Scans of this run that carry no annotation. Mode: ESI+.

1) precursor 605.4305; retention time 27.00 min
90.9768 <1.59>
129.9878 <1.54>
226.9528 <2.66>
265.9630 <3.34>
605.4310 <100.00>

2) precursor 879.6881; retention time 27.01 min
90.9767 <3.43>
226.9511 <7.43>
265.9629 <4.14>
362.9262 <3.56>
401.9383 <2.16>
780.5289 <6.85>
781.0279 <5.26>
781.5330 <2.14>
879.6893 <100.00>

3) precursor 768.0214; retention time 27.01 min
90.9768 <7.90>
158.9650 <1.84>
226.9518 <10.70>
283.2642 <1.56>
309.2798 <1.84>
362.9267 <6.34>
430.9149 <5.80>
750.5027 <1.58>
750.7526 <2.98>
765.5396 <2.55>
766.4999 <1.55>
768.0216 <100.00>

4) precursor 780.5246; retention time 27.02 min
309.2794 <7.48>
310.2827 <1.82>
778.0521 <0.66>
778.5511 <0.85>
780.5278 <100.00>

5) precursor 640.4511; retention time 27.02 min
226.9512 <0.68>
605.4319 <3.70>
605.9334 <2.97>
606.4337 <0.83>
640.4518 <100.00>

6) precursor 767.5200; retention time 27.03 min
90.9768 <5.24>
158.9638 <2.36>
226.9521 <6.24>
283.2635 <2.22>
309.2786 <2.73>
362.9265 <4.53>
430.9144 <4.08>
750.5057 <1.45>
750.7567 <1.79>
751.0043 <2.15>
751.2557 <1.15>
765.5443 <2.51>
767.5207 <100.00>

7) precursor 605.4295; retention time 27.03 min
90.9768 <1.95>
129.9872 <1.26>
226.9515 <2.20>
265.9625 <4.99>
603.4097 <0.85>
605.4305 <100.00>

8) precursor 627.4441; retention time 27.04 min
626.4362 <1.63>
626.9382 <1.82>
627.4445 <100.00>

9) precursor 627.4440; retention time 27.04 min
626.4364 <1.57>
626.9346 <1.18>
627.4440 <100.00>

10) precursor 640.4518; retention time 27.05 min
605.4310 <2.58>
605.9336 <2.21>
606.4333 <0.97>
640.4521 <100.00>

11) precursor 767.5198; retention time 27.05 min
90.9766 <5.15>
158.9648 <1.46>
226.9509 <5.08>
283.2630 <2.40>
294.9399 <1.32>
309.2784 <2.23>
362.9265 <3.73>
430.9147 <3.24>
750.5011 <1.88>
750.7487 <1.93>
751.0045 <2.37>
751.2535 <1.03>
765.5361 <1.39>
767.5198 <100.00>

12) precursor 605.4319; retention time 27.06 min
90.9770 <1.79>
129.9875 <0.93>
226.9509 <3.00>
265.9628 <5.39>
401.9357 <0.95>
605.4304 <100.00>

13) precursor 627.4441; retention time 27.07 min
626.4368 <0.75>
626.9396 <0.70>
627.4447 <100.00>

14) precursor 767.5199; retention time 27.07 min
90.9767 <4.95>
158.9651 <2.08>
226.9521 <6.30>
283.2642 <1.77>
309.2792 <3.67>
362.9265 <4.58>
430.9137 <2.47>
750.5026 <1.35>
750.7551 <2.86>
751.0027 <2.40>
765.5421 <1.58>
767.5213 <100.00>

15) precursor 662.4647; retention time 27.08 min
120.9870 <3.65>
256.9627 <2.98>
627.4443 <20.76>
627.9451 <13.85>
628.4468 <7.39>
662.4654 <100.00>

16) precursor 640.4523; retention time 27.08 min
605.4318 <1.97>
605.9322 <1.33>
640.4523 <100.00>

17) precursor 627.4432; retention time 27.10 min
626.4383 <0.54>
627.4434 <100.00>

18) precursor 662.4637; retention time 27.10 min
256.9625 <2.09>
627.4440 <14.65>
627.9453 <10.65>
628.4481 <5.34>
662.4651 <100.00>

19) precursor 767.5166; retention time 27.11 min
90.9767 <5.74>
158.9645 <2.64>
226.9515 <6.70>
283.2636 <2.98>
309.2798 <2.19>
362.9275 <4.69>
430.9129 <3.05>
750.5028 <2.45>
750.7528 <3.22>
751.0021 <3.05>
751.2526 <1.48>
765.5419 <1.93>
767.5206 <100.00>

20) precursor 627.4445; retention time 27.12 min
309.2795 <0.57>
311.2950 <0.52>
627.4445 <100.00>

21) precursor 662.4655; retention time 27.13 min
256.9619 <1.81>
627.4441 <9.58>
627.9461 <9.41>
628.4484 <4.24>
662.4647 <100.00>

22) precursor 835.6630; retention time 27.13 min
90.9765 <24.07>
158.9638 <6.02>
226.9512 <26.00>
294.9400 <5.25>
362.9265 <22.40>
430.9136 <13.57>
767.5209 <5.11>
768.0208 <4.73>
835.6628 <100.00>

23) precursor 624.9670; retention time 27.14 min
226.9517 <28.98>
309.2779 <65.82>
311.2949 <100.00>
622.9261 <32.52>

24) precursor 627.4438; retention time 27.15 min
309.2774 <0.56>
311.2951 <0.60>
627.4435 <100.00>

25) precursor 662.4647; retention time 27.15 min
256.9620 <1.01>
309.2778 <1.01>
627.4435 <6.87>
627.9446 <5.17>
628.4458 <2.44>
628.9501 <1.01>
662.4642 <100.00>

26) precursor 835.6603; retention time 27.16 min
90.9765 <20.15>
158.9645 <6.53>
226.9512 <23.75>
294.9395 <4.44>
362.9262 <18.79>
430.9135 <15.27>
767.5219 <4.28>
802.5403 <7.31>
835.6604 <100.00>

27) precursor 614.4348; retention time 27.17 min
613.4241 <4.29>
614.4357 <100.00>

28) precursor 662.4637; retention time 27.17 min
120.9879 <0.56>
226.9527 <0.94>
256.9604 <0.76>
309.2777 <0.99>
337.3086 <0.69>
627.4435 <5.49>
627.9456 <3.63>
628.4450 <1.79>
628.9518 <0.58>
662.4641 <100.00>

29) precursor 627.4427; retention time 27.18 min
311.2943 <0.52>
627.4443 <100.00>

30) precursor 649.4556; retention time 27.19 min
226.9530 <1.84>
614.4410 <2.58>
649.4571 <100.00>

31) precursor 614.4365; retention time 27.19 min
614.4353 <100.00>

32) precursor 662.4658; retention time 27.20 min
120.9867 <0.54>
256.9619 <1.11>
309.2798 <0.87>
627.4438 <4.07>
627.9437 <3.59>
628.4474 <1.42>
662.4650 <100.00>

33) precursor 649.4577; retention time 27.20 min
226.9517 <1.99>
614.4310 <1.00>
649.4563 <100.00>

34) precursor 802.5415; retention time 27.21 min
90.9767 <1.88>
226.9513 <2.52>
309.2790 <5.37>
802.5410 <100.00>

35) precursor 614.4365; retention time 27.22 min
613.4321 <2.69>
614.4363 <100.00>

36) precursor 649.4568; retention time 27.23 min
226.9521 <0.81>
309.2807 <0.72>
311.2948 <0.71>
614.4390 <1.11>
647.4350 <0.70>
649.4572 <100.00>

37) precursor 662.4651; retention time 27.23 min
256.9613 <0.98>
309.2782 <0.90>
627.4444 <2.57>
627.9463 <1.69>
628.4474 <1.06>
662.4654 <100.00>

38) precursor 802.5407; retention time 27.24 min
90.9768 <1.63>
226.9507 <1.99>
309.2793 <3.99>
800.5658 <1.25>
802.5411 <100.00>

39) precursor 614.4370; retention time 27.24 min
226.9512 <2.68>
614.4361 <100.00>

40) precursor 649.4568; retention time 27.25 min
226.9527 <0.60>
309.2793 <0.77>
311.2967 <1.03>
649.4570 <100.00>

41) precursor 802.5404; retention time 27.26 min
90.9767 <1.09>
226.9504 <1.25>
256.9627 <0.88>
309.2785 <5.64>
310.2827 <1.04>
649.4598 <0.96>
800.0654 <1.34>
800.5652 <1.35>
802.5413 <100.00>

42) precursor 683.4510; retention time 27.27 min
649.4576 <100.00>
649.9588 <78.52>
650.4592 <29.66>
650.9612 <9.16>

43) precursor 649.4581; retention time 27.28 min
309.2793 <1.00>
311.2947 <1.07>
649.4573 <100.00>

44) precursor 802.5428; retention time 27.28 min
226.9516 <0.90>
309.2798 <5.02>
310.2825 <1.63>
649.4566 <0.95>
800.0641 <0.92>
800.5670 <1.19>
802.5420 <100.00>

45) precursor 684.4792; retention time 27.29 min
649.4574 <54.00>
649.9584 <45.75>
650.4609 <18.40>
650.9630 <6.19>
684.4783 <100.00>

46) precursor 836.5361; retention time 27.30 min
90.9766 <24.54>
158.9642 <16.05>
226.9515 <22.03>
362.9281 <17.46>
430.9140 <30.76>
649.4558 <4.84>
802.5412 <100.00>
803.0435 <93.65>
803.5438 <48.17>
804.0486 <17.41>
804.5485 <6.48>

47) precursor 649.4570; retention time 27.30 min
309.2793 <0.79>
311.2956 <1.02>
649.4579 <100.00>

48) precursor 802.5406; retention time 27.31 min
120.9873 <0.77>
226.9520 <0.85>
309.2789 <5.69>
310.2834 <1.32>
649.4598 <0.61>
649.9541 <0.58>
800.0647 <0.73>
800.5629 <0.92>
802.5414 <100.00>

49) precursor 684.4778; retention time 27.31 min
226.9516 <1.88>
649.4576 <30.37>
649.9593 <23.35>
650.4604 <10.93>
650.9621 <2.85>
684.4778 <100.00>

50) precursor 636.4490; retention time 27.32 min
90.9771 <41.53>
158.9637 <11.22>
226.9519 <89.45>
294.9393 <5.44>
362.9268 <18.82>
430.9146 <5.36>
634.4579 <4.88>
636.4502 <100.00>

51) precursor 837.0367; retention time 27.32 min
90.9767 <26.12>
158.9640 <10.87>
226.9509 <18.77>
294.9401 <4.94>
362.9266 <13.37>
430.9137 <23.97>
649.4588 <4.02>
802.5414 <100.00>
803.0432 <97.22>
803.5431 <50.59>
804.0474 <18.58>
804.5446 <6.26>

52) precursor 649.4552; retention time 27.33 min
309.2798 <0.70>
311.2944 <1.06>
649.4573 <100.00>

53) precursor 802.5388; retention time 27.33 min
90.9767 <0.52>
309.2791 <4.89>
310.2825 <0.99>
800.0654 <0.99>
800.5687 <0.82>
802.5410 <100.00>

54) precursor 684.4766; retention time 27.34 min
226.9526 <1.15>
649.4569 <19.52>
649.9588 <17.77>
650.4583 <5.81>
650.9648 <2.30>
684.4777 <100.00>

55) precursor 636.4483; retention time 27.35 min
90.9768 <22.85>
158.9642 <5.85>
226.9518 <59.13>
227.9547 <2.40>
294.9391 <7.15>
362.9263 <16.03>
430.9143 <5.89>
634.4579 <2.97>
636.4490 <100.00>

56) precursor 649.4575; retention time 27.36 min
90.9771 <0.75>
226.9518 <2.09>
243.9415 <0.65>
649.4572 <100.00>

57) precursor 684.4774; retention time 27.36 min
649.4579 <32.93>
649.9597 <24.08>
650.4614 <10.33>
650.9614 <3.20>
684.4793 <100.00>

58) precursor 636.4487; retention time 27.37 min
90.9767 <43.77>
158.9641 <13.44>
226.9519 <100.00>
227.9552 <3.39>
294.9395 <9.78>
362.9272 <24.61>
430.9150 <9.36>
636.4506 <4.24>

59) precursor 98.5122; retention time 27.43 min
55.9340 <10.27>
57.9344 <7.01>
72.9367 <42.92>
77.9986 <43.51>
78.9986 <9.33>
81.9370 <18.16>
82.9962 <21.50>
86.0068 <5.12>
87.0038 <100.00>
88.0040 <21.40>
89.0020 <9.09>
96.0090 <16.03>
96.9992 <4.21>
97.0096 <14.27>

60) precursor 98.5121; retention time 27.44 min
55.9342 <10.55>
57.9347 <8.83>
59.9297 <3.52>
72.9370 <39.28>
77.9987 <46.48>
78.9986 <13.64>
81.9374 <20.94>
82.9964 <16.37>
86.0059 <6.07>
87.0039 <100.00>
88.0043 <18.86>
89.0020 <5.56>
96.0096 <16.98>
97.0096 <16.44>

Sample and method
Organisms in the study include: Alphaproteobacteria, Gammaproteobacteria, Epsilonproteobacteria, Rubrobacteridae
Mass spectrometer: maXis
Sample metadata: material: bacterial cells; method: C18 reversed phase, positive ESI, maXis QToF; extract: acetone extract of biomass
Data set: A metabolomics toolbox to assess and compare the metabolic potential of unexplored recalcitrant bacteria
